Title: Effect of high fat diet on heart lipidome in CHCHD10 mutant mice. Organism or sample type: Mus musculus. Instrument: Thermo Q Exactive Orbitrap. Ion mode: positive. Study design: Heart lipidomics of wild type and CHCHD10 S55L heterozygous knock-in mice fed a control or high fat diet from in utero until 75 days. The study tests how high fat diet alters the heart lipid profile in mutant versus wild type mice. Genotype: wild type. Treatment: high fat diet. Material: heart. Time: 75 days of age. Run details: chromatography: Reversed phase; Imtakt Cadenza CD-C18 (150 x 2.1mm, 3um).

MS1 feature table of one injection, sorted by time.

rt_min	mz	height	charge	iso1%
15.56	720.495	2.6e6	1	54
15.56	791.479	2.1e6	1	39
15.56	628.536	7.4e5	1	21
15.56	618.511	6.8e5	1	38
15.56	742.476	5.4e5	1	48
15.56	772.582	3.6e5	-	-
15.58	1167.702	1.3e6	1	79
15.58	627.534	1.1e6	-	-
15.58	887.561	6.9e5	1	48
15.58	1046.659	5.5e5	1	64
15.58	575.444	4.4e5	-	-
15.58	1189.685	4.3e5	1	65
15.60	576.466	1.7e6	1	39
15.60	904.586	1.5e6	1	53
15.60	797.584	1.0e6	-	-
15.60	632.527	9.3e5	1	50
15.60	565.431	4.6e5	-	-
15.62	553.389	1.6e6	1	37
15.62	1197.746	8.8e5	1	46
15.64	750.504	7.8e5	1	55
15.64	895.530	7.6e5	1	60
15.64	909.545	6.7e5	1	54
15.64	592.460	5.8e5	-	-
15.64	569.384	4.5e5	1	36
15.66	601.518	2.8e6	1	39
15.66	613.518	1.4e6	1	39
15.66	795.516	1.4e6	1	50
15.66	564.428	1.2e6	-	-
15.66	873.544	7.8e5	-	-
15.66	773.532	7.1e5	1	52
15.66	852.493	3.6e5	1	44
15.68	814.536	5.9e6	1	55
15.68	890.574	1.3e6	1	57
15.68	810.532	5.4e5	-	-
15.70	788.557	6.4e6	1	49
15.70	816.588	5.1e6	1	55
15.70	836.514	1.1e6	1	55
15.70	728.603	6.4e5	1	54
15.70	710.592	4.0e5	1	40
15.70	548.540	3.6e5	-	-
15.70	1163.740	3.4e5	1	67
15.72	800.520	1.3e6	1	38
15.72	714.506	1.2e6	1	43
15.74	822.599	5.1e6	1	51
15.74	1181.750	4.4e6	1	67
15.74	777.611	4.9e5	1	57
15.76	802.477	2.8e6	1	54
15.76	880.581	1.5e6	1	63
15.76	808.486	1.1e6	1	48
15.78	778.537	6.9e6	1	41
15.78	777.535	5.8e6	-	-
15.78	754.550	2.4e6	-	-
15.78	820.584	2.3e6	1	52
15.78	740.558	2.1e6	1	57
15.78	793.508	7.7e5	-	-
15.78	623.502	7.6e5	1	49
15.78	429.372	5.3e5	1	41
15.80	794.511	8.9e5	-	-
15.80	750.562	8.7e5	1	46
15.80	849.613	6.0e5	-	-
15.82	826.595	1.5e6	1	58
15.82	799.517	1.1e6	-	-
15.82	372.318	9.6e5	-	-
15.82	797.528	7.6e5	-	-
15.82	714.542	5.9e5	-	-
15.82	828.493	4.3e5	-	-
15.82	800.576	4.1e5	-	-
15.82	876.623	4.0e5	-	-
15.84	776.558	4.8e6	1	32
15.84	939.542	1.6e6	1	48
15.84	893.570	7.6e5	1	25
15.84	922.547	5.1e5	1	64
15.84	710.545	4.2e5	-	-
15.84	891.638	4.1e5	-	-
15.84	1013.590	3.9e5	-	-
15.86	870.538	5.5e6	1	55
15.86	812.516	2.3e6	1	55
15.86	832.518	1.9e6	1	59
15.88	832.500	2.9e6	-	-
15.88	766.571	2.3e6	1	43
15.88	913.524	2.0e6	1	50
15.88	339.288	1.2e6	-	-
15.88	734.576	9.0e5	1	51
15.88	775.544	8.6e5	-	-
15.88	890.527	6.7e5	-	-
15.89	776.522	3.8e6	-	-
15.89	841.557	8.4e5	-	-
15.89	961.672	5.9e5	-	-
15.93	445.119	5.8e6	1	34
15.93	462.146	5.1e6	1	42
15.93	429.088	1.5e6	-	-
15.97	791.575	3.9e6	-	-
15.99	601.519	2.8e6	-	-
16.01	464.144	7.9e5	-	-
16.03	703.571	2.9e6	-	-
16.09	742.561	6.8e6	1	48
16.09	569.541	2.6e6	-	-
16.11	480.549	7.0e5	-	-
16.12	817.561	1.6e6	-	-
16.16	816.589	1.4e6	-	-
16.16	904.585	9.7e5	-	-
16.18	764.556	3.7e6	1	45
16.18	716.559	1.1e6	-	-
16.18	766.528	9.5e5	-	-
16.20	371.315	3.9e6	-	-
16.22	832.518	3.0e6	-	-
16.22	696.493	9.9e5	-	-
16.22	599.501	7.1e5	-	-
16.24	870.536	3.2e6	1	54
16.24	933.544	2.9e6	1	53
16.24	762.501	2.1e6	1	45
16.24	802.594	1.6e6	-	-
16.24	922.579	1.4e6	-	-
16.24	799.601	8.6e5	-	-
16.24	714.507	8.2e5	-	-
16.24	717.561	6.6e5	-	-
16.24	888.568	6.5e5	-	-
16.26	575.502	5.2e5	-	-
16.28	388.341	7.6e5	-	-
16.28	532.410	6.3e5	-	-
16.28	890.524	4.3e5	-	-
16.28	628.537	3.6e5	-	-
16.30	794.509	4.5e6	1	51
16.30	778.574	4.4e6	1	48
16.30	658.525	3.6e6	1	41
16.30	884.610	2.2e6	1	62
16.30	841.557	1.9e6	1	49
16.30	798.596	8.7e5	-	-
16.30	939.540	8.6e5	-	-
16.30	511.398	3.9e5	-	-
16.32	792.589	5.8e6	1	47
16.32	840.554	2.0e6	-	-
16.32	913.526	1.9e6	1	59
16.32	778.537	7.4e5	-	-
16.32	718.535	6.0e5	-	-
16.32	865.625	4.7e5	-	-
16.32	338.341	3.6e5	-	-
16.34	728.518	3.9e6	1	41
16.34	824.615	1.1e6	-	-
16.34	777.055	7.7e5	2	101
16.34	828.611	7.4e5	-	-
16.37	522.597	1.8e6	1	45
16.37	743.532	1.5e6	-	-
16.37	744.493	9.3e5	1	54
16.39	703.624	3.7e6	1	41
16.39	803.497	9.2e5	-	-
16.39	825.617	6.2e5	-	-
16.39	1077.341	5.4e5	-	-
16.39	818.565	4.8e5	-	-
16.41	735.572	1.2e6	-	-
16.41	804.590	1.1e6	1	70
16.41	726.058	6.3e5	-	-
16.41	730.532	6.2e5	-	-
16.41	718.513	5.7e5	-	-
16.43	794.566	4.6e6	1	49
16.43	780.552	2.2e6	-	-
16.43	754.534	1.5e6	-	-
16.43	818.605	1.5e6	1	54
16.43	880.581	1.3e6	1	61
16.43	789.531	9.2e5	-	-
16.43	704.494	8.7e5	-	-
16.45	880.506	1.0e6	-	-
16.47	874.494	2.3e6	1	47
16.47	752.556	2.2e6	1	51
16.47	796.583	2.2e6	1	71
16.47	752.521	1.4e6	1	59
16.47	816.550	1.3e6	-	-
16.49	760.625	2.3e6	1	58
16.49	862.555	9.3e5	-	-
16.51	651.534	7.4e6	1	58
16.51	766.573	4.6e6	1	52
16.51	793.556	2.0e6	-	-
16.51	740.557	9.1e5	-	-
16.51	578.521	9.1e5	-	-
16.53	746.513	4.6e6	1	43
16.57	820.521	5.2e6	1	53
16.57	577.518	1.7e6	-	-
16.57	866.622	1.3e6	-	-
16.59	410.761	1.6e6	-	-
16.60	784.513	2.7e6	-	-
16.60	783.149	1.5e6	-	-
16.66	787.581	2.8e6	-	-
16.66	603.533	1.6e6	-	-
16.70	831.567	4.2e6	-	-
16.70	645.544	2.8e6	-	-
16.70	627.480	2.7e6	-	-
16.70	822.593	2.2e6	-	-
16.70	850.557	2.0e6	-	-
16.72	341.304	3.5e6	1	15
16.72	933.622	2.7e6	-	-
16.74	988.683	2.7e6	-	-
16.74	734.510	2.4e6	1	31
16.74	646.547	2.3e6	-	-
16.74	583.323	1.8e6	-	-
16.74	603.292	1.6e6	-	-
16.76	830.564	6.7e6	-	-
16.78	913.579	6.3e6	1	57
16.78	865.641	2.4e6	-	-
16.78	768.589	1.8e6	-	-
16.78	925.515	1.5e6	-	-
16.80	877.576	2.2e6	-	-
16.81	786.502	6.8e6	1	49
16.81	876.571	2.3e6	-	-
16.81	531.407	1.4e6	-	-
16.83	861.620	1.6e6	-	-
16.83	866.642	1.5e6	-	-
16.85	884.615	1.7e6	-	-
16.87	891.654	2.0e6	-	-
16.87	742.575	1.7e6	-	-
16.87	756.553	1.4e6	-	-
16.87	372.318	1.3e6	-	-
16.91	775.548	1.5e6	-	-
16.91	736.586	1.4e6	-	-
16.93	796.523	2.9e6	-	-
16.97	722.512	1.8e6	1	54
16.99	774.542	2.9e6	-	-
16.99	551.502	2.1e6	1	37
17.02	797.530	1.7e6	-	-
17.02	762.527	1.5e6	-	-
17.06	339.289	8.6e5	-	-
17.08	846.597	3.7e6	-	-
17.14	826.559	3.1e6	1	65
17.14	847.602	2.3e6	1	57
17.14	889.568	1.3e6	-	-
17.14	764.486	5.9e5	-	-
17.16	700.232	1.6e6	1	46
17.18	771.514	3.7e6	1	58
17.18	822.542	3.4e6	1	47
17.20	834.530	1.6e6	-	-
17.20	734.562	8.3e5	-	-
17.22	532.410	7.3e5	-	-
17.24	804.549	2.1e6	-	-
17.24	909.543	1.5e6	-	-
17.24	774.544	9.2e5	-	-
17.24	651.532	8.1e5	-	-
17.24	778.572	7.6e5	-	-
17.24	388.341	3.6e5	-	-
17.25	794.562	2.7e6	-	-
17.25	727.573	1.5e6	-	-
17.27	599.503	4.7e6	-	-
17.27	814.571	4.7e6	1	56
17.27	724.528	2.7e6	1	43
17.27	531.407	1.9e6	-	-
17.27	856.583	1.6e6	-	-
17.27	710.512	1.1e6	-	-
17.29	672.540	5.1e6	1	38
17.31	820.546	5.8e6	1	41
17.31	841.640	8.6e5	-	-
17.33	600.506	1.9e6	-	-
17.33	690.507	1.4e6	-	-
17.35	846.541	2.7e6	1	54
17.35	809.485	2.4e6	-	-
17.37	778.535	2.7e6	1	67
17.39	690.542	2.3e6	1	53
17.39	499.520	6.5e5	-	-
17.41	788.516	6.0e6	1	59
17.41	804.493	1.6e6	-	-
17.43	930.604	4.7e6	1	49
17.43	653.549	3.3e6	1	60
17.43	766.479	3.1e6	-	-
17.43	867.655	2.0e6	-	-
17.43	511.399	1.4e6	-	-
17.45	850.556	2.5e6	1	53
17.46	749.615	4.2e6	1	38
17.46	751.600	1.0e6	-	-
17.46	492.477	4.9e5	-	-
17.48	911.561	3.1e6	1	66
17.48	784.487	1.7e6	-	-
17.48	822.541	1.2e6	-	-
17.48	651.533	1.0e6	-	-
17.50	775.593	3.4e6	1	41
17.50	372.319	1.5e6	-	-
17.50	749.580	1.2e6	-	-
17.50	731.606	8.4e5	-	-
17.52	766.631	3.9e6	1	31
17.54	798.531	1.4e6	-	-
17.54	632.559	6.6e5	-	-
17.56	814.571	6.3e6	1	50
17.56	793.653	1.4e6	-	-
17.56	606.544	7.2e5	-	-
17.58	738.505	2.9e6	1	38
17.58	918.686	1.9e6	-	-
17.58	887.633	1.4e6	-	-
17.58	738.622	1.0e6	-	-
17.58	844.618	7.4e5	-	-
17.58	821.551	6.8e5	-	-
17.60	641.550	1.9e6	1	41
17.60	918.605	1.8e6	1	69
17.60	848.613	1.8e6	-	-
17.60	825.609	1.3e6	-	-
17.60	780.589	1.3e6	-	-
17.60	758.497	1.1e6	-	-
17.60	576.571	1.0e6	-	-
17.62	774.591	4.8e6	-	-
17.62	762.543	1.0e6	-	-
17.62	1191.772	9.5e5	1	70
17.64	692.558	5.5e6	1	52
17.64	575.503	4.0e6	1	44
17.66	786.481	3.6e6	-	-
17.66	586.437	1.4e6	-	-
17.68	804.552	2.5e6	-	-
17.68	818.568	2.3e6	1	43
17.68	364.261	2.0e6	1	23
17.69	849.647	5.7e6	1	50
17.69	508.282	3.7e6	1	33
17.69	518.492	2.5e6	1	48
17.69	886.630	2.1e6	-	-
17.69	536.503	1.9e6	1	38
17.69	747.601	1.6e6	-	-
17.69	882.584	1.1e6	-	-
17.71	385.273	4.4e6	1	29
17.71	601.518	2.9e6	1	53
17.71	787.485	1.9e6	-	-
17.71	739.652	4.6e5	-	-
17.73	526.292	3.3e6	1	26
17.73	391.283	7.0e5	-	-
17.75	875.661	2.4e6	1	83
17.75	531.407	2.3e6	-	-
17.75	653.550	1.6e6	-	-
17.75	805.555	1.5e6	-	-
17.75	860.541	1.4e6	1	41
17.75	805.642	1.4e6	-	-
17.77	920.599	6.0e6	1	71
17.77	775.603	1.1e6	-	-
17.77	390.276	9.7e5	-	-
17.77	788.487	6.7e5	-	-
17.79	718.571	5.1e6	1	41
17.79	633.523	4.2e6	1	48
17.79	388.342	7.4e5	-	-
17.81	812.500	2.6e6	-	-
17.81	954.608	1.5e6	-	-
17.83	764.554	1.1e6	-	-
17.87	724.528	1.4e6	-	-
17.89	915.597	2.5e6	-	-
17.89	770.560	1.3e6	-	-
17.91	655.566	7.0e6	1	47
17.91	591.533	3.3e6	1	34
17.91	834.798	2.3e6	-	-
17.94	932.623	7.1e6	1	72
17.98	906.605	6.1e6	1	58
18.00	834.470	7.4e6	1	55
18.00	800.555	5.6e6	1	46
18.02	889.580	3.3e6	-	-
18.02	625.519	2.4e6	-	-
18.04	924.598	5.5e6	1	62
18.06	780.590	4.6e6	-	-
18.06	570.547	4.3e6	1	31
18.06	651.533	3.1e6	1	56
18.06	778.568	3.0e6	-	-
18.06	733.546	2.9e6	-	-
18.08	710.559	5.8e6	-	-
18.08	872.552	5.7e6	1	50
18.08	531.407	1.4e6	-	-
18.08	796.527	8.0e5	-	-
18.10	814.532	3.9e6	1	40
18.10	788.516	2.3e6	-	-
18.12	769.552	7.1e6	1	23
18.12	765.526	8.1e5	-	-
18.13	807.571	1.9e6	-	-
18.13	686.554	1.5e6	-	-
18.15	502.292	1.1e6	-	-
18.15	762.482	1.0e6	-	-
18.15	717.523	8.7e5	-	-
18.17	508.581	6.8e6	1	34
18.17	806.604	6.6e6	1	59
18.17	762.539	5.1e6	1	66
18.17	583.508	3.4e6	1	33
18.17	825.647	1.2e6	-	-
18.17	849.618	1.1e6	-	-
18.19	896.599	3.9e6	1	64
18.19	484.282	1.8e6	-	-
18.19	364.260	1.0e6	-	-
18.21	780.552	4.4e6	1	50
18.21	735.627	2.4e6	-	-
18.21	819.571	2.0e6	-	-
18.21	851.662	1.5e6	-	-
18.23	609.523	3.6e6	-	-
18.23	757.621	1.4e6	-	-
18.23	361.273	6.2e5	-	-
18.25	700.571	6.1e6	1	52
18.25	799.602	4.7e6	1	35
18.25	848.613	2.2e6	-	-
18.27	605.550	2.8e6	-	-
18.27	865.577	2.2e6	-	-
18.27	890.653	1.7e6	-	-
18.29	798.540	3.5e6	-	-
18.29	495.525	2.7e6	-	-
18.31	780.588	6.4e6	1	43
18.31	512.531	3.6e6	-	-
18.31	530.541	2.6e6	-	-
18.31	882.606	2.4e6	-	-
18.31	753.586	1.8e6	-	-
18.33	848.556	3.0e6	-	-
18.38	714.588	7.1e6	1	67
18.42	836.531	6.5e6	-	-
18.42	730.538	2.9e6	-	-
18.44	900.595	3.9e6	1	70
18.44	858.595	3.4e6	-	-
18.46	731.538	2.4e6	-	-
18.46	766.572	1.8e6	-	-
